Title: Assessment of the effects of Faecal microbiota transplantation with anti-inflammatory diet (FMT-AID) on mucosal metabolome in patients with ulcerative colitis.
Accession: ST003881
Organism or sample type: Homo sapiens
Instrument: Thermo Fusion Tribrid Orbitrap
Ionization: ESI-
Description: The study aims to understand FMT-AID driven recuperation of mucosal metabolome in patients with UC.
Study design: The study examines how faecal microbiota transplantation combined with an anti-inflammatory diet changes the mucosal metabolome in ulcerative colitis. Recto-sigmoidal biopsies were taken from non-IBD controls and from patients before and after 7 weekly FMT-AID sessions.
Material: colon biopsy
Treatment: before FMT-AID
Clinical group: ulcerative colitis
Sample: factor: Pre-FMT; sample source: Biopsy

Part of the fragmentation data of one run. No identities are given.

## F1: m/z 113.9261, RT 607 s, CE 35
MZ: 97.931 113.926 105.796 97.750 81.636
Intensity: 1000 871 79 71 67

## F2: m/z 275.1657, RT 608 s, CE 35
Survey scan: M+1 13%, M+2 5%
MZ: 275.166 79.957 231.174 80.964 119.988
Intensity: 1000 461 397 55 47

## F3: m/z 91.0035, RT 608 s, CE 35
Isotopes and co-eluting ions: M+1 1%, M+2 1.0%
MZ: 58.626 54.447 86.761 52.704 59.856
Intensity: 1000 984 925 918 826

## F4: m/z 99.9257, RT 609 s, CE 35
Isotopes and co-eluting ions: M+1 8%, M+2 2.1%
MZ: 99.925 62.869 52.755 91.524 50.432 94.443 63.902 64.158 74.809 64.488 57.933 65.813 75.501 64.596 75.817
Intensity: 1000 89 81 81 80 80 79 78 77 75 73 73 72 71 68

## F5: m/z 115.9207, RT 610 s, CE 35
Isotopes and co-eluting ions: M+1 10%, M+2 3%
MZ: 99.925 115.920
Intensity: 1000 907

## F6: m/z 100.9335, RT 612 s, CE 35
MZ: 100.933 85.916 57.057
Intensity: 1000 373 362

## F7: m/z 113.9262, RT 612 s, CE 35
MZ: 97.931 113.926 72.912 56.930
Intensity: 1000 879 72 58

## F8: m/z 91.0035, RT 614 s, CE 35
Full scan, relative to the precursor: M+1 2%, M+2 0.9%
MZ: 67.771 50.618 87.108 75.269 67.031 59.691 64.233
Intensity: 1000 931 907 896 884 875 824

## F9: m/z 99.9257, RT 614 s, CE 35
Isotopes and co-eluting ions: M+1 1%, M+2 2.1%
MZ: 99.925 56.528 84.061 52.421 58.541 81.876 83.467 59.667
Intensity: 1000 95 95 91 91 90 83 78

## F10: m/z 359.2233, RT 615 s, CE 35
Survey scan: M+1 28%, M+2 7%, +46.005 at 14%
MZ: 269.001 159.972 284.025 270.009 315.043 285.033 312.991 312.969 91.021 328.014 241.006 254.015 247.169 187.219 118.029
Intensity: 1000 562 455 406 276 136 92 84 74 60 52 47 37 32 30

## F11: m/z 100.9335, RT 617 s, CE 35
MZ: 74.936 79.225 96.645 97.301 52.588 83.592 79.228
Intensity: 1000 1000 966 947 946 889 886

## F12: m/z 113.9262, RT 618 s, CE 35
MZ: 113.925 97.931 65.948
Intensity: 1000 931 64

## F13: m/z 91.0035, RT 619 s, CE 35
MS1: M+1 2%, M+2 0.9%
MZ: 58.771
Intensity: 1000

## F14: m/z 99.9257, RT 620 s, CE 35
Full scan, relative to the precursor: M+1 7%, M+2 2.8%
MZ: 99.925 92.745 63.234 73.046 63.038
Intensity: 1000 81 76 71 69

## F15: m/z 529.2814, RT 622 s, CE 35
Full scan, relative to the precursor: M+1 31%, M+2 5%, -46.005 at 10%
MZ: 449.308 325.182 100.933 96.959 130.943 61.988 301.216 74.024 304.233 407.697 299.275 72.066 80.965 77.871 63.094 216.977
Intensity: 1000 905 683 493 465 210 193 177 172 150 145 141 139 135 128 125

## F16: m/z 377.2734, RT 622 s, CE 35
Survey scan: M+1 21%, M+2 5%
MZ: 309.152 309.172 78.958 362.774 158.938 104.953 241.216 214.770 213.129 166.893
Intensity: 1000 800 681 557 516 508 488 443 429 418

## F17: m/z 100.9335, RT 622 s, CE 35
MZ: 100.933 53.902 71.999
Intensity: 1000 873 824

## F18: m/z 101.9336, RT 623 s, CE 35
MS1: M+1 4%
MZ: 77.961 93.217 54.483 58.808 74.070 82.770
Intensity: 1000 982 884 872 862 838

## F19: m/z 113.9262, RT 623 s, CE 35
MZ: 97.931 113.926 108.195
Intensity: 1000 898 67

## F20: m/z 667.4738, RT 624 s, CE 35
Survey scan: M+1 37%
MZ: 100.933 130.943
Intensity: 1000 529

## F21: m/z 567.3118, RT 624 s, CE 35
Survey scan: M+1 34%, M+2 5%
MZ: 100.933 130.943
Intensity: 1000 613

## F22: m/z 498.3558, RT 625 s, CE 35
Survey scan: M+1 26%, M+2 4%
MZ: 61.988 301.216 257.226 152.995 214.048 78.958 100.933 140.011
Intensity: 1000 833 180 109 82 54 38 36

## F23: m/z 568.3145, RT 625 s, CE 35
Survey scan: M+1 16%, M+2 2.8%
MZ: 100.933 130.943 101.933 303.232 131.943 500.276 152.995
Intensity: 1000 549 377 279 218 206 32

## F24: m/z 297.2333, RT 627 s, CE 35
MZ: 183.011 184.019 297.230 197.027 170.003
Intensity: 1000 110 50 47 30

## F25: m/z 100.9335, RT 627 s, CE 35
MZ: 100.933 87.653 66.435 75.440 54.488 82.646 86.178 78.199 50.308
Intensity: 1000 696 675 650 638 631 585 565 525

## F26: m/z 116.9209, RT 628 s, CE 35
MZ: 99.925 100.925
Intensity: 1000 125

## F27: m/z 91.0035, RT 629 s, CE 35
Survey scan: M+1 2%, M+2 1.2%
MZ: 75.533 53.205 80.903 68.382 57.941
Intensity: 1000 911 901 855 852

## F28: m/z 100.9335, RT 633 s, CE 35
MZ: 100.933 96.258 65.634 86.495 52.075
Intensity: 1000 776 664 630 619

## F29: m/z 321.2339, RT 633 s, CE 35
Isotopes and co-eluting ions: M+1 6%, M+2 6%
MZ: 303.232 221.154 259.242 169.123 78.958 113.096 116.928 199.132
Intensity: 1000 741 65 61 54 40 37 36

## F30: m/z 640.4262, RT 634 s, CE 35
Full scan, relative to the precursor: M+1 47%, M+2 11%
MZ: 100.933 130.943
Intensity: 1000 562
